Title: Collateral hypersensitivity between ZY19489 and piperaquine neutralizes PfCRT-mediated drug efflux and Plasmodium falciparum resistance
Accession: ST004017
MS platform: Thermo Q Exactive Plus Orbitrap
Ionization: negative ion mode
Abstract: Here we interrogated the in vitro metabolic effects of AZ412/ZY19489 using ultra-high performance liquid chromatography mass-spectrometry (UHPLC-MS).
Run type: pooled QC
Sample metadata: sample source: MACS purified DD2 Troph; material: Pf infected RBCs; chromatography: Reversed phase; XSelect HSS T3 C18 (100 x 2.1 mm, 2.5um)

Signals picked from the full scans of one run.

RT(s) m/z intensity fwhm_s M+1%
1037 406.280 1.4e6 9 -
1037 405.283 7.1e5 8 -
1039 300.255 1.0e7 5 19
1044 288.182 6.0e6 8 16
1048 270.244 3.4e6 14 17
1050 284.224 7.2e5 8 17
1050 284.187 8.5e5 7 16
1054 272.187 1.7e6 7 16
1060 399.324 1.5e6 9 24
1065 353.050 5.7e6 6 22
1065 353.282 1.1e6 6 22
1068 274.203 9.7e5 9 15
1070 270.244 3.2e6 7 17
1073 275.027 4.8e6 6 11
1074 254.140 1.0e7 4 14
1074 331.174 2.6e6 3 -
1076 469.292 3.1e6 5 26
1076 284.187 8.5e5 6 16
1076 453.298 2.7e7 5 27
1076 475.279 2.0e6 5 28
1076 525.355 9.2e5 6 25
1076 436.319 8.8e5 5 23
1076 455.313 7.3e5 8 24
1077 332.170 6.3e6 9 12
1077 300.255 5.2e6 8 18
1077 331.174 3.0e6 6 9
1077 308.148 9.4e5 9 16
1077 360.162 7.6e5 6 11
1078 457.329 7.8e5 5 26
1080 264.197 2.2e6 7 17
1082 353.282 7.5e5 6 23
1083 340.214 2.5e6 7 20
1083 499.304 9.4e5 6 29
1083 272.151 1.3e6 6 15
1084 385.308 6.8e5 10 24
1086 253.156 7.3e5 12 -
1088 282.208 2.5e6 6 17
1088 342.229 8.7e5 8 20
1090 292.177 8.8e5 8 14
1090 359.292 9.6e5 8 21
1092 300.255 1.0e7 6 19
1092 270.135 4.8e6 5 14
1092 406.280 1.2e6 6 18
1093 284.260 3.6e7 2 -
1094 266.176 1.8e6 6 16
1094 389.288 1.2e6 7 14
1095 284.260 4.8e7 5 18
1095 346.278 3.8e6 6 18
1095 390.285 2.4e6 7 17
1095 345.281 9.3e5 6 15
1095 569.527 1.0e6 5 39
1097 298.202 4.3e6 6 17
1098 348.165 9.9e5 8 13
1098 466.293 9.7e5 5 26
1098 513.428 8.7e5 7 30
1099 288.182 3.5e6 7 15
1101 340.214 2.8e6 6 20
1103 253.192 1.3e6 6 16
1105 284.260 1.8e7 10 19
1105 332.170 4.1e6 7 13
1105 331.174 2.0e6 8 11
1105 450.299 7.0e5 5 25
1105 443.314 8.7e5 5 24
1107 453.298 1.3e7 4 26
1107 475.280 1.5e6 5 26
1108 469.329 1.0e6 8 26
1109 467.313 1.0e6 5 26
1109 258.171 3.1e6 6 14
1109 258.135 1.5e6 6 14
1109 272.151 1.3e6 6 15
1109 274.167 7.0e5 7 14
1111 302.198 1.5e6 7 16
1111 274.203 1.9e6 6 15
1111 346.186 1.3e6 5 14
1112 296.187 9.6e6 5 18
1114 353.282 6.9e5 9 21
1115 270.172 1.2e6 8 16
1115 437.303 8.1e5 8 28
1117 282.172 1.4e6 12 16
1117 282.949 8.3e5 5 -
1119 311.198 2.7e6 6 17
1121 264.197 4.0e6 6 17
1122 298.203 2.7e7 4 17
1122 300.218 1.2e6 6 17
1122 597.413 1.1e6 4 34
1122 307.155 2.4e6 5 18
1122 268.192 2.0e6 8 16
1122 286.166 9.1e5 6 14
1122 404.228 9.0e5 5 16
1124 367.297 7.4e5 6 21
1126 268.156 1.8e6 5 15
1126 369.240 7.2e5 6 21
1127 258.171 1.3e6 5 15
1127 356.209 8.1e5 8 18
1128 343.261 8.3e5 6 18
1128 282.208 2.7e6 6 18
1128 256.156 1.4e6 8 14
1130 280.192 1.0e7 5 17
1130 284.260 3.1e6 23 -
1134 295.203 1.3e6 11 16
1135 342.302 1.1e6 5 21
1135 413.303 7.6e5 5 26
1136 306.193 3.6e6 6 15
1137 312.219 8.3e5 13 -
1138 346.186 1.1e6 6 13
1138 316.213 3.1e6 6 16
1138 266.213 1.5e6 6 17
1139 296.187 8.4e6 7 18
1139 298.275 1.2e6 12 19
1139 402.212 9.3e5 6 16
1140 278.177 1.2e6 6 18
1140 338.198 1.0e6 6 20
1141 399.323 8.9e6 6 24
1141 339.302 2.6e6 6 21
1141 481.402 1.5e6 4 31
1141 328.286 1.1e6 6 21
1141 312.182 7.3e5 14 -
1143 451.355 8.5e5 6 28
1145 342.229 6.1e6 6 21
1146 282.208 4.7e6 9 17
1146 343.261 1.3e6 6 21
1147 326.198 1.0e6 8 -
1148 366.302 1.0e6 5 23
1148 342.302 9.1e5 6 22
1148 367.297 7.7e5 17 25
1149 315.229 1.2e6 15 18
1150 348.201 1.0e6 6 13
1150 485.360 7.6e5 4 25
1152 281.224 2.8e6 6 18
1153 310.203 1.1e7 5 19
1153 384.240 1.2e6 6 22
1153 334.251 7.2e5 6 18
1153 385.271 3.7e6 6 23
1153 314.198 9.5e5 29 17
1154 328.286 9.8e5 5 21
1157 312.291 6.6e6 5 21
1157 381.277 1.1e6 6 23
1157 328.213 1.1e6 34 19
1157 374.309 8.2e5 5 20
1157 294.172 7.2e5 10 17
1160 354.229 6.0e6 6 21
1160 280.192 5.7e6 5 18
1160 326.234 3.8e6 6 18
1160 300.218 1.2e6 12 -
1160 339.229 7.9e5 7 20
1161 282.208 5.6e6 6 17
1161 383.256 1.7e6 10 23
1161 412.271 7.4e5 7 24
1162 416.022 2.1e7 5 10
1162 396.324 3.0e6 5 23
1162 340.213 2.2e6 16 19
1162 316.213 1.8e6 6 -
1162 402.007 1.3e6 4 8
1162 344.245 1.2e6 10 18
1162 266.176 1.1e6 10 -
1162 284.223 9.4e5 9 19
1162 254.176 8.1e5 9 14
1163 284.187 1.0e6 10 16
1163 256.192 2.4e6 6 16
1163 407.256 1.0e6 5 23
1164 399.323 9.1e6 6 24
1164 296.187 8.7e6 5 17
1164 295.203 1.8e6 12 19
1164 293.176 1.8e6 5 18
1166 309.219 1.1e6 7 20
1167 369.240 5.6e6 5 20
1167 278.176 9.9e5 7 18
1167 312.291 8.8e6 7 21
1168 348.266 5.8e6 5 21
1168 353.245 5.3e6 5 20
1168 384.243 7.5e5 5 19
1169 343.261 2.2e6 6 21
1169 266.213 1.6e6 8 17
1169 374.309 1.0e6 7 22
1169 397.308 8.9e5 7 27
1169 276.161 2.1e6 5 17
1169 342.302 1.2e6 7 20
1169 297.219 1.1e6 7 15
1169 373.271 9.0e5 12 21
1170 342.229 5.9e6 6 20
1171 318.184 1.1e6 6 16
1171 473.219 1.4e7 5 29
1171 269.187 3.4e6 5 16
1171 305.164 7.0e5 5 15
1172 326.234 1.3e6 6 20
1173 350.234 1.6e6 6 21
1174 314.198 1.5e6 6 18
1175 265.229 6.1e6 5 18
1175 341.245 1.9e6 6 20
1175 264.197 1.4e6 7 18
1176 380.245 1.9e6 7 23
1177 256.192 2.5e6 5 16
1177 300.218 1.4e6 11 16
1177 388.324 4.6e6 6 22
1177 387.328 1.1e6 6 21
1178 367.261 9.6e7 5 22
1178 326.307 4.7e7 5 23
1178 735.529 5.9e6 4 42
1178 473.285 5.3e6 6 20
1178 472.289 2.6e6 6 -
1178 382.260 1.7e6 10 23
1178 366.302 1.5e6 6 10
1178 653.621 1.4e6 4 45
1178 324.219 1.0e6 7 20
1178 650.476 8.1e5 5 37
1178 357.277 6.9e5 6 19
1178 730.502 1.9e6 4 46
1179 295.239 9.7e5 5 19
1179 662.585 8.0e5 4 36
1179 716.487 7.0e5 5 43
1180 362.235 2.7e6 6 22
1180 408.240 1.1e6 6 24
1180 320.224 8.2e5 6 22
1180 395.292 6.9e6 6 25
1181 263.129 9.1e5 6 18
1181 677.487 2.4e6 4 42
1181 268.192 2.0e6 6 17
1182 383.256 1.8e6 6 20
1182 299.234 1.9e6 19 -
1182 335.271 1.5e6 5 21
1183 309.219 5.5e6 5 18
1183 369.240 3.9e6 5 21
1183 345.196 2.5e6 5 17
1183 447.135 2.0e6 5 21
1184 295.203 1.4e6 6 18
1184 435.287 9.4e5 6 27
1184 415.318 1.1e6 6 26
1185 394.260 7.4e6 5 25
1185 417.323 1.1e6 35 -
1185 334.239 2.4e6 5 21
1186 316.250 2.6e6 5 19
1188 329.245 1.1e6 8 18
1188 453.370 7.2e5 6 29
1188 280.192 4.4e6 7 17
1188 359.256 8.6e5 8 21
1190 354.229 8.9e6 5 21
1190 473.219 8.8e6 5 28
1190 395.244 1.8e6 5 23
1190 251.153 7.1e5 5 -
1190 282.208 4.0e6 6 17
1191 342.229 5.9e6 6 20
1191 337.287 2.2e6 5 21
1191 270.208 1.6e6 10 16
1192 252.161 1.4e6 7 16
1192 432.332 1.2e6 6 21
1192 609.522 1.0e6 4 37
1192 740.512 7.5e5 4 48
1192 291.161 7.2e5 5 20
1192 326.307 3.0e7 6 22
1192 388.325 3.2e6 6 22
1192 387.328 7.8e5 6 16
1194 437.339 4.0e6 5 27
1194 409.344 3.2e6 9 28
1194 357.313 2.5e6 5 21
1194 381.277 5.9e6 5 22
1196 254.213 3.9e6 5 16
1196 395.292 2.8e6 6 24
1196 313.250 7.3e5 6 17
1196 566.455 8.3e5 4 33
1197 461.361 9.9e5 4 25
1197 343.261 9.9e5 7 22
1197 336.201 4.7e6 6 12
1197 335.205 2.4e6 5 10
1197 341.245 1.4e6 6 19
1197 292.194 1.2e6 5 10
1197 512.408 7.0e5 4 29
1198 513.392 7.1e5 6 28
1198 277.181 3.9e6 5 18
1199 332.187 1.7e6 9 22
1200 256.192 7.3e5 10 15
1200 337.250 8.4e5 6 19
1201 282.208 4.6e6 7 16
1201 316.250 3.6e6 5 19
1201 279.208 1.4e6 7 18
1201 256.229 9.3e5 5 16
1201 352.250 8.2e5 8 22
1202 394.261 9.9e6 5 25
1202 445.200 3.6e6 5 24
1202 312.219 1.8e6 9 19
1203 272.224 2.2e6 6 18
1203 360.240 1.6e6 6 19
1203 369.276 1.0e6 17 20
1203 594.964 7.8e5 4 14
1204 277.145 3.3e6 7 18
1205 396.276 5.3e6 8 25
1205 321.219 1.4e6 5 18
1205 320.224 7.9e5 9 20
1206 427.318 7.6e5 9 26
1208 401.339 1.3e6 13 27
1208 341.318 7.1e5 13 22
1208 297.219 7.1e5 8 17
1209 323.235 1.2e6 6 17
1210 453.371 3.6e6 6 27
1210 473.219 2.0e6 5 29
1210 343.261 1.6e6 6 19
1210 413.303 1.5e6 6 25
1210 353.282 1.1e6 6 22
1210 383.256 8.9e5 6 26
1210 362.235 8.7e5 6 23
1210 257.166 1.1e6 5 16
1211 263.213 7.7e6 5 17
1211 332.245 9.5e5 5 18
1211 415.318 9.1e5 17 25
1212 428.874 1.0e6 5 11
1212 488.896 7.9e5 5 11
1213 371.329 9.4e6 6 23
1213 404.281 1.3e6 6 23
1214 409.308 2.5e6 6 25
1216 654.544 7.5e5 3 41
1216 282.208 1.8e7 5 18
1216 342.229 8.2e6 5 20
1216 318.185 2.0e6 5 18
1216 328.214 2.0e6 5 19
1216 299.234 1.9e6 7 17
1216 335.211 1.0e6 6 -
1216 449.303 8.7e5 10 25
1217 324.219 2.9e6 5 20
1217 284.223 3.9e6 11 17
1217 368.245 9.6e5 6 21
1218 279.208 9.0e5 8 18
1218 358.260 9.6e5 6 22
1220 425.303 3.8e6 5 27
1220 292.192 2.1e6 5 16
1220 554.527 1.2e6 8 36
1220 361.271 7.5e5 5 18
1221 332.224 2.2e6 5 23
1221 344.245 2.2e6 10 20
1221 351.266 8.6e6 6 22
1223 393.277 1.3e6 7 23
1224 430.366 8.5e5 6 26
1224 356.245 3.6e6 6 20
1225 394.308 1.3e6 6 23
1226 411.287 1.9e6 6 25
1227 326.234 1.7e7 6 20
1228 270.208 5.2e6 5 16
1228 369.277 1.9e6 6 21
1229 463.319 2.6e6 6 28
1229 423.324 2.4e6 6 25
1229 389.259 1.1e6 7 9
1229 272.224 7.3e5 5 15
1230 413.303 5.1e6 9 24
1230 568.543 1.1e6 7 34
1232 283.265 1.7e6 20 -
1234 265.148 4.1e6 5 13
1234 357.277 1.2e6 5 20
1235 399.287 6.6e6 6 23
1235 302.234 1.0e6 5 15
1235 353.282 1.0e6 11 20
1236 354.266 7.5e5 5 20
1237 269.213 7.8e5 6 19
1239 343.297 1.8e6 5 20
1239 404.282 1.2e6 5 25
1240 453.371 3.9e6 6 28
1240 340.214 1.4e6 5 20
1240 362.235 8.1e5 5 23
1241 280.192 1.2e6 6 17
1242 425.303 1.4e6 6 25
1243 340.250 3.8e6 5 20
1243 344.245 1.3e6 6 20
1243 359.256 8.4e5 5 17
1243 365.282 8.0e5 6 23
1244 463.319 1.4e6 5 27
1244 457.402 1.3e6 9 26
1244 481.402 9.2e5 15 32
1245 298.203 8.9e5 6 16
1249 421.308 8.2e5 9 24
1250 427.282 8.5e5 7 23
1252 284.224 1.1e6 5 17
1252 328.250 8.4e5 5 20
1252 309.175 7.2e5 4 14
1254 385.308 2.8e6 5 22
1254 438.360 2.0e6 8 28
1254 386.292 1.7e6 6 24
1254 412.271 1.7e6 5 25
1257 441.334 1.6e6 10 27
1259 311.169 1.3e6 7 18
1261 455.386 1.3e6 15 29
1261 449.303 1.1e6 5 28
1262 457.402 9.1e5 6 28
1264 284.224 6.5e6 5 18
1264 390.249 6.8e5 5 18
1264 421.308 8.2e5 6 26
1267 596.575 7.9e5 7 38
1270 371.292 2.4e6 5 21
1271 443.387 9.2e5 5 28
1272 568.507 7.8e5 20 35
1273 296.224 1.4e6 6 18
1274 400.308 2.3e6 6 24
1275 455.387 5.0e6 6 28
1276 270.208 7.4e5 5 15
1277 354.266 1.3e6 8 21
1278 293.180 1.7e6 2 19
1278 457.402 1.5e6 8 29
1279 293.180 2.3e6 4 15
1279 481.402 1.7e6 6 31
1280 438.360 5.0e6 7 28
1281 344.245 5.4e6 5 21
1281 284.224 1.0e6 6 19
1282 325.185 1.4e6 6 20
1282 401.303 8.5e5 7 21
